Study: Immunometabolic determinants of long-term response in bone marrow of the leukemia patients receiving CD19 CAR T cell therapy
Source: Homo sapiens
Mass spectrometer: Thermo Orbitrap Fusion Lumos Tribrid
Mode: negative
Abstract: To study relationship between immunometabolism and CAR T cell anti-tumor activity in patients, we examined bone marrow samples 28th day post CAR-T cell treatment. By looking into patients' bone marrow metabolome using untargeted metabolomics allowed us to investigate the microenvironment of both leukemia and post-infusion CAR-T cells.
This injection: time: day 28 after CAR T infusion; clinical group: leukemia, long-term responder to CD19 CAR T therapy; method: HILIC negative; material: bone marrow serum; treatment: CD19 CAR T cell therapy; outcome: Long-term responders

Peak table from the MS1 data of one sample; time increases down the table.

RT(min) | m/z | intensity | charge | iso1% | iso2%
0.05 | 146.966 | 1.3e6 | - | - | -
0.05 | 290.969 | 5.5e5 | 1 | 14 | -
0.05 | 245.984 | 4.9e5 | - | - | -
0.05 | 305.082 | 4.6e5 | - | - | -
0.05 | 343.995 | 4.5e5 | - | - | -
0.05 | 72.993 | 3.9e5 | - | - | -
0.05 | 341.966 | 3.2e5 | 1 | 14 | -
0.05 | 157.123 | 3.1e5 | - | - | -
0.05 | 213.056 | 2.7e5 | - | - | -
0.05 | 121.044 | 2.6e5 | - | - | -
0.05 | 161.914 | 2.5e5 | - | - | -
0.05 | 195.045 | 2.4e5 | - | - | -
0.05 | 88.004 | 2.0e5 | - | - | -
0.05 | 137.024 | 1.9e5 | - | - | -
0.05 | 88.988 | 1.4e5 | - | - | -
0.05 | 389.291 | 1.2e5 | - | - | -
0.05 | 115.076 | 1.2e5 | - | - | -
0.05 | 117.019 | 1.1e5 | - | - | -
0.05 | 271.963 | 1.0e5 | - | - | -
0.05 | 244.976 | 9.9e4 | - | - | -
0.05 | 171.139 | 9.3e4 | - | - | -
0.05 | 143.108 | 9.2e4 | - | - | -
0.05 | 299.958 | 8.1e4 | - | - | -
0.05 | 129.092 | 7.5e4 | - | - | -
0.06 | 227.202 | 1.2e6 | 1 | 13 | -
0.06 | 269.249 | 7.1e5 | 1 | 19 | -
0.06 | 365.267 | 6.8e5 | 1 | 22 | -
0.06 | 337.236 | 5.6e5 | 1 | 17 | -
0.06 | 263.940 | 5.2e5 | 1 | 17 | -
0.06 | 379.252 | 3.8e5 | 1 | 21 | -
0.06 | 241.217 | 3.2e5 | 1 | 17 | -
0.06 | 351.221 | 3.1e5 | - | - | -
0.06 | 311.296 | 2.7e5 | 1 | 24 | -
0.06 | 143.991 | 2.3e5 | - | - | -
0.06 | 201.906 | 2.2e5 | - | - | -
0.06 | 199.170 | 1.7e5 | - | - | -
0.06 | 285.888 | 1.3e5 | - | - | -
0.06 | 297.280 | 1.2e5 | - | - | -
0.06 | 287.975 | 9.6e4 | - | - | -
0.06 | 213.186 | 9.3e4 | - | - | -
0.06 | 197.963 | 8.5e4 | - | - | -
0.07 | 396.146 | 1.6e5 | - | - | -
0.07 | 146.025 | 1.1e5 | - | - | -
0.07 | 121.944 | 9.0e4 | - | - | -
0.07 | 382.131 | 7.1e4 | - | - | -
0.08 | 95.025 | 2.8e5 | - | - | -
0.08 | 256.961 | 2.6e5 | - | - | -
0.08 | 314.928 | 1.1e5 | - | - | -
0.09 | 221.031 | 1.1e5 | - | - | -
0.10 | 144.045 | 3.7e5 | - | - | -
0.10 | 196.994 | 2.7e5 | - | - | -
0.11 | 232.925 | 3.6e5 | - | - | -
0.11 | 292.892 | 9.4e4 | - | - | -
0.11 | 217.003 | 8.9e4 | - | - | -
0.12 | 263.950 | 4.0e5 | - | - | -
0.12 | 265.947 | 1.3e5 | - | - | -
0.12 | 407.188 | 8.7e4 | - | - | -
0.12 | 120.020 | 7.1e4 | - | - | -
0.13 | 113.994 | 2.2e5 | - | - | -
0.15 | 124.122 | 5.6e5 | - | - | -
0.17 | 94.925 | 9.8e4 | - | - | -
0.17 | 122.033 | 8.8e4 | - | - | -
0.19 | 172.958 | 4.3e5 | - | - | -
0.19 | 194.906 | 1.9e5 | - | - | -
0.19 | 254.961 | 1.0e5 | - | - | -
0.20 | 154.947 | 1.4e5 | - | - | -
0.20 | 165.019 | 1.3e5 | - | - | -
0.20 | 236.953 | 7.0e4 | - | - | -
0.21 | 116.972 | 1.5e5 | - | - | -
0.21 | 136.991 | 1.2e5 | - | - | -
0.21 | 369.127 | 1.0e5 | - | - | -
0.22 | 119.017 | 1.4e6 | - | - | -
0.23 | 179.038 | 5.1e5 | - | - | -
0.23 | 92.928 | 1.4e5 | - | - | -
0.23 | 120.017 | 7.8e4 | - | - | -
0.24 | 155.002 | 1.1e6 | - | - | -
0.25 | 299.259 | 1.2e5 | - | - | -
0.26 | 102.010 | 2.6e5 | - | - | -
0.26 | 101.024 | 1.9e5 | - | - | -
0.26 | 93.009 | 1.6e5 | - | - | -
0.26 | 160.935 | 1.0e5 | - | - | -
0.28 | 138.020 | 1.6e5 | - | - | -
0.28 | 195.139 | 7.8e4 | - | - | -
0.31 | 115.040 | 2.5e5 | - | - | -
0.31 | 113.994 | 2.3e5 | - | - | -
0.31 | 215.092 | 7.2e4 | - | - | -
0.32 | 161.046 | 1.1e5 | - | - | -
0.32 | 288.009 | 2.0e5 | - | - | -
0.32 | 223.134 | 7.9e4 | - | - | -
0.32 | 223.020 | 7.1e4 | - | - | -
0.33 | 313.175 | 9.3e4 | - | - | -
0.33 | 173.004 | 7.5e4 | - | - | -
0.33 | 474.965 | 7.1e4 | - | - | -
0.34 | 114.020 | 1.1e5 | - | - | -
0.35 | 171.027 | 8.3e4 | - | - | -
0.36 | 269.082 | 9.6e4 | - | - | -
0.37 | 237.109 | 1.6e5 | - | - | -
0.37 | 116.072 | 1.0e5 | - | - | -
0.38 | 284.083 | 1.1e5 | - | - | -
0.38 | 131.035 | 8.6e4 | - | - | -
0.39 | 129.019 | 7.3e4 | - | - | -
0.41 | 185.082 | 7.6e4 | - | - | -
0.42 | 158.912 | 1.5e5 | - | - | -
0.42 | 311.185 | 8.2e4 | - | - | -
0.42 | 311.178 | 7.1e4 | - | - | -
0.43 | 121.029 | 7.4e5 | - | - | -
0.43 | 329.153 | 1.1e5 | - | - | -
0.44 | 119.947 | 2.3e5 | - | - | -
0.45 | 166.015 | 1.4e5 | - | - | -
0.46 | 112.992 | 7.0e4 | - | - | -
0.47 | 356.172 | 1.3e5 | - | - | -
0.47 | 351.135 | 1.1e5 | - | - | -
0.47 | 378.154 | 1.0e5 | - | - | -
0.47 | 319.231 | 8.1e4 | - | - | -
0.48 | 113.994 | 2.1e5 | - | - | -
0.48 | 299.075 | 7.9e4 | - | - | -
0.48 | 183.012 | 7.2e4 | - | - | -
0.48 | 323.169 | 7.1e4 | - | - | -
0.49 | 206.155 | 1.1e5 | - | - | -
0.50 | 182.989 | 3.5e5 | - | - | -
0.50 | 375.179 | 2.3e5 | - | - | -
0.50 | 328.168 | 9.2e4 | - | - | -
0.51 | 186.114 | 1.3e5 | - | - | -
0.52 | 285.207 | 7.7e4 | - | - | -
0.53 | 182.032 | 8.2e4 | - | - | -
0.55 | 113.989 | 2.9e5 | - | - | -
0.55 | 313.239 | 8.9e4 | - | - | -
0.55 | 159.066 | 7.2e4 | - | - | -
0.55 | 290.176 | 1.2e5 | - | - | -
0.55 | 383.143 | 8.3e4 | - | - | -
0.56 | 283.080 | 5.5e5 | - | - | -
0.56 | 288.013 | 1.6e5 | - | - | -
0.56 | 185.118 | 1.0e5 | - | - | -
0.56 | 215.129 | 7.1e4 | - | - | -
0.57 | 393.172 | 1.1e5 | - | - | -
0.58 | 94.995 | 7.3e4 | - | - | -
0.60 | 113.994 | 2.1e5 | - | - | -
0.60 | 171.078 | 1.6e5 | - | - | -
0.60 | 98.025 | 1.5e5 | - | - | -
0.60 | 131.035 | 8.2e4 | - | - | -
0.61 | 287.003 | 9.3e4 | - | - | -
0.65 | 143.071 | 1.4e5 | - | - | -
0.66 | 112.015 | 4.4e5 | - | - | -
0.66 | 113.994 | 2.0e5 | - | - | -
0.69 | 163.076 | 5.3e5 | - | - | -
0.69 | 171.066 | 8.2e4 | - | - | -
0.70 | 169.087 | 7.9e4 | - | - | -
0.71 | 498.931 | 1.3e6 | 1 | 10 | -
0.71 | 214.145 | 9.9e4 | - | - | -
0.71 | 448.934 | 9.2e4 | - | - | -
0.71 | 251.096 | 8.1e4 | - | - | -
0.72 | 227.973 | 2.1e5 | - | - | -
0.72 | 288.002 | 1.8e5 | - | - | -
0.73 | 114.949 | 1.3e5 | - | - | -
0.74 | 253.083 | 8.1e5 | 1 | 13 | -
0.74 | 159.939 | 6.9e5 | - | - | -
0.74 | 156.991 | 1.1e5 | - | - | -
0.74 | 241.145 | 7.1e4 | - | - | -
0.75 | 389.026 | 1.9e5 | - | - | -
0.75 | 279.015 | 1.1e5 | - | - | -
0.75 | 98.949 | 1.1e5 | - | - | -
0.75 | 116.010 | 9.8e4 | - | - | -
0.75 | 212.911 | 7.6e4 | - | - | -
0.75 | 105.016 | 7.5e4 | - | - | -
0.76 | 308.840 | 1.1e6 | - | - | -
0.76 | 280.952 | 4.4e5 | - | - | -
0.76 | 495.315 | 4.4e5 | - | - | -
0.76 | 231.033 | 3.0e5 | - | - | -
0.76 | 224.936 | 2.6e5 | - | - | -
0.76 | 118.927 | 2.1e5 | - | - | -
0.76 | 158.945 | 1.2e5 | - | - | -
0.76 | 277.031 | 1.1e5 | - | - | -
0.76 | 151.071 | 7.1e4 | - | - | -
0.77 | 509.331 | 1.2e6 | 1 | 29 | -
0.77 | 489.278 | 8.8e5 | 1 | 30 | -
0.77 | 261.007 | 6.1e5 | - | - | -
0.77 | 390.029 | 5.1e5 | - | - | -
0.77 | 245.013 | 3.6e5 | - | - | -
0.77 | 112.989 | 3.0e5 | - | - | -
0.77 | 239.067 | 2.7e5 | - | - | -
0.77 | 405.021 | 2.6e5 | - | - | -
0.77 | 269.012 | 2.4e5 | - | - | -
0.77 | 291.070 | 1.8e5 | - | - | -
0.77 | 257.085 | 1.8e5 | - | - | -
0.77 | 283.110 | 1.8e5 | 1 | 27 | -
0.77 | 263.005 | 1.6e5 | - | - | -
0.77 | 271.028 | 1.5e5 | - | - | -
0.77 | 208.976 | 7.5e4 | - | - | -
0.78 | 229.018 | 1.3e6 | - | - | -
0.78 | 217.018 | 8.6e5 | - | - | -
0.78 | 257.013 | 5.7e5 | 1 | 12 | -
0.78 | 344.006 | 5.5e5 | - | - | -
0.78 | 211.025 | 3.6e5 | - | - | -
0.78 | 275.023 | 3.0e5 | - | - | -
0.78 | 307.029 | 1.5e5 | - | - | -
0.78 | 202.966 | 1.0e5 | - | - | -
0.78 | 407.018 | 9.0e4 | - | - | -
0.79 | 242.997 | 9.2e5 | - | - | -
0.79 | 218.997 | 5.3e5 | - | - | -
0.79 | 135.045 | 4.3e5 | - | - | -
